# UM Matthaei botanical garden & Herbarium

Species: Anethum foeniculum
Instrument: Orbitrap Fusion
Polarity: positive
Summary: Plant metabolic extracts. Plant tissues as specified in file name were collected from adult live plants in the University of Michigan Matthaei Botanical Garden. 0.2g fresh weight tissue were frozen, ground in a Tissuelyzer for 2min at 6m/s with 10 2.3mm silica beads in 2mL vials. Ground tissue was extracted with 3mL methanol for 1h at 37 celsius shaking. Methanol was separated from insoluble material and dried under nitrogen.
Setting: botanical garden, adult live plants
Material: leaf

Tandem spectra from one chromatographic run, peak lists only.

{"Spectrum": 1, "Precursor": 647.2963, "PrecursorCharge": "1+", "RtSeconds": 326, "ms2": {"543.2836": 100, "381.2318": 47, "525.2709": 35, "363.2194": 26, "647.3053": 23, "561.2928": 20, "507.2622": 18, "415.1999": 15, "359.1354": 11, "373.1492": 11, "399.2392": 11, "603.3113": 11, "453.2537": 7, "402.1518": 7, "643.4676": 6, "396.0547": 6, "75.0098": 5, "175.7830": 5}}

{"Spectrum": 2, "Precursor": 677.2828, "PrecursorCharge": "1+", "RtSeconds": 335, "ms2": {"510.1860": 100, "440.1795": 34, "492.1764": 31, "334.7344": 28, "334.6935": 17, "462.1681": 14, "494.1873": 11, "138.0916": 10, "659.2644": 10, "220.0949": 9, "677.2866": 9, "422.7725": 9, "444.1562": 8, "347.8167": 8, "329.3748": 8}}

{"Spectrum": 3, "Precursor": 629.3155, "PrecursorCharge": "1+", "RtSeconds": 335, "ms2": {"629.3130": 100, "585.3246": 57, "334.7245": 13, "381.2604": 11, "543.3113": 7, "334.6856": 6, "525.3011": 5, "82.9039": 4, "218.7690": 3}}

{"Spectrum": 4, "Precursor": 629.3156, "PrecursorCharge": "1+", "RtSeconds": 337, "ms2": {"629.3134": 100, "585.3236": 55, "381.2616": 11, "543.3158": 8, "555.3113": 2}}

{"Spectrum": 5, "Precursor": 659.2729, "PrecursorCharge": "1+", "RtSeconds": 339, "ms2": {"448.1855": 100, "474.1650": 45, "140.1069": 35, "492.1756": 30, "416.1596": 26, "138.0910": 21, "334.7470": 16, "450.2025": 16, "494.1937": 13, "420.1553": 13, "631.2749": 13, "122.0966": 10, "396.1913": 9, "235.0705": 9, "334.7107": 8, "431.1565": 7, "442.1403": 6, "82.9090": 6}}

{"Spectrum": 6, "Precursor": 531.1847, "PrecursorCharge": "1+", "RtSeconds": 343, "ms2": {"531.1824": 100, "334.7314": 14, "367.1360": 12, "147.0437": 11, "289.9692": 5, "334.7675": 5, "512.4299": 5, "334.7972": 5, "119.0989": 4, "97.9409": 4, "56.9193": 4}}

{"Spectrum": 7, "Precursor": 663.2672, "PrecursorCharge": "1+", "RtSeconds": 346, "ms2": {"663.2648": 100, "315.0966": 23, "438.1656": 13, "313.0806": 13, "303.0958": 10, "468.1766": 7, "302.0889": 4, "378.1440": 4, "154.0865": 4, "591.2428": 3, "436.1481": 3, "518.2800": 2, "301.0775": 2, "377.6835": 2, "282.1230": 2, "437.4473": 2, "55.9932": 2}}

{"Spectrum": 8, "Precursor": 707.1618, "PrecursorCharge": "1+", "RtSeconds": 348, "ms2": {"229.0855": 100, "531.1279": 67, "369.0966": 17, "303.0486": 11, "475.0671": 7, "334.7662": 4, "325.0340": 4}}

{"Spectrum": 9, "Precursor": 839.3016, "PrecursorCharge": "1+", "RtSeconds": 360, "ms2": {"395.1371": 100, "371.1376": 72, "353.1265": 70, "413.1473": 32, "334.7624": 15, "439.1269": 15, "613.4808": 13, "334.7990": 12, "670.3395": 9, "376.7333": 7, "122.9069": 7, "82.8984": 6}}

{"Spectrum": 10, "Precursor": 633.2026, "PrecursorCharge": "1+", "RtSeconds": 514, "ms2": {"333.1505": 100, "372.9881": 59, "335.2573": 45, "407.1873": 42, "633.2021": 17, "354.9776": 17, "298.9516": 16, "336.9666": 13, "615.1910": 13, "198.9686": 11, "262.9307": 8, "312.9673": 6, "230.9948": 6, "280.9407": 5}}

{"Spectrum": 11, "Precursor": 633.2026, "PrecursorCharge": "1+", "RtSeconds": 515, "ms2": {"333.1506": 100, "372.9882": 57, "407.1874": 41, "335.2574": 41, "298.9516": 19, "633.2022": 18, "354.9777": 16, "615.1913": 14, "336.9667": 11, "198.9687": 9, "312.9664": 7, "262.9309": 6, "280.9406": 5, "230.9945": 5}}

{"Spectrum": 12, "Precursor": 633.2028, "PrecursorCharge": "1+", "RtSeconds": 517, "ms2": {"333.1506": 100, "372.9882": 58, "335.2575": 44, "407.1873": 39, "298.9512": 17, "633.2015": 17, "354.9776": 15, "615.1920": 15, "336.9669": 12, "198.9685": 9, "312.9682": 7, "262.9303": 7, "280.9406": 5, "230.9954": 4}}

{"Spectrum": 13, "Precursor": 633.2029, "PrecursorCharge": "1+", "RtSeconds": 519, "ms2": {"333.1506": 100, "372.9882": 55, "335.2576": 41, "407.1877": 39, "633.2023": 17, "298.9509": 16, "354.9775": 15, "615.1912": 12, "336.9665": 11, "198.9690": 10, "262.9296": 6, "230.9944": 6, "280.9398": 6, "312.9674": 5, "270.9568": 4}}

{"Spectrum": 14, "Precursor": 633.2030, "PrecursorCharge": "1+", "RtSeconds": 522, "ms2": {"333.1506": 100, "372.9883": 60, "407.1870": 42, "335.2577": 36, "298.9510": 21, "633.2032": 18, "615.1904": 18, "336.9668": 15, "354.9783": 11, "198.9686": 11, "335.0086": 10, "262.9302": 9, "230.9945": 6, "312.9667": 5, "334.9667": 5, "331.1353": 4, "270.9563": 4}}

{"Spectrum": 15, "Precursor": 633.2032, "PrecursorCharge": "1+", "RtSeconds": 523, "ms2": {"333.1506": 100, "372.9885": 57, "335.2576": 40, "407.1871": 40, "354.9763": 18, "298.9515": 17, "633.2007": 17, "615.1909": 11, "336.9672": 10, "198.9687": 8, "262.9309": 8, "230.9958": 5, "312.9664": 5, "270.9562": 5, "414.0123": 5, "334.1519": 4, "280.9396": 4}}

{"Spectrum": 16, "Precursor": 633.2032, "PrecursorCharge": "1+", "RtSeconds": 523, "ms2": {"333.1502": 100, "372.9879": 59, "407.1881": 39, "335.2572": 38, "633.1993": 17, "615.1941": 16, "298.9517": 14, "354.9783": 13, "334.9617": 9, "336.9669": 8, "335.0018": 7, "198.9684": 6, "262.9289": 6, "230.9954": 5}}

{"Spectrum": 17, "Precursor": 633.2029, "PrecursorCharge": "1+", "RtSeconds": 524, "ms2": {"333.1503": 100, "335.2571": 49, "372.9883": 45, "407.1865": 40, "354.9770": 17, "335.0155": 16, "633.2048": 15, "298.9513": 14, "615.1913": 10, "334.9745": 9, "336.9667": 8, "273.0050": 8, "262.9314": 7, "198.9680": 7, "312.9667": 6, "230.9940": 6, "605.3506": 6, "334.1542": 5}}

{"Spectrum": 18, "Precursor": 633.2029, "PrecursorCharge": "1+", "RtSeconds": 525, "ms2": {"333.1500": 100, "372.9883": 44, "407.1883": 36, "335.2582": 28, "334.9938": 22, "298.9512": 20, "633.1980": 17, "354.9781": 15, "336.9656": 13, "615.1929": 11, "335.0331": 10, "335.0586": 10, "532.3518": 8, "233.0101": 8, "247.9764": 8, "334.9562": 6, "236.8843": 6, "262.9335": 6}}
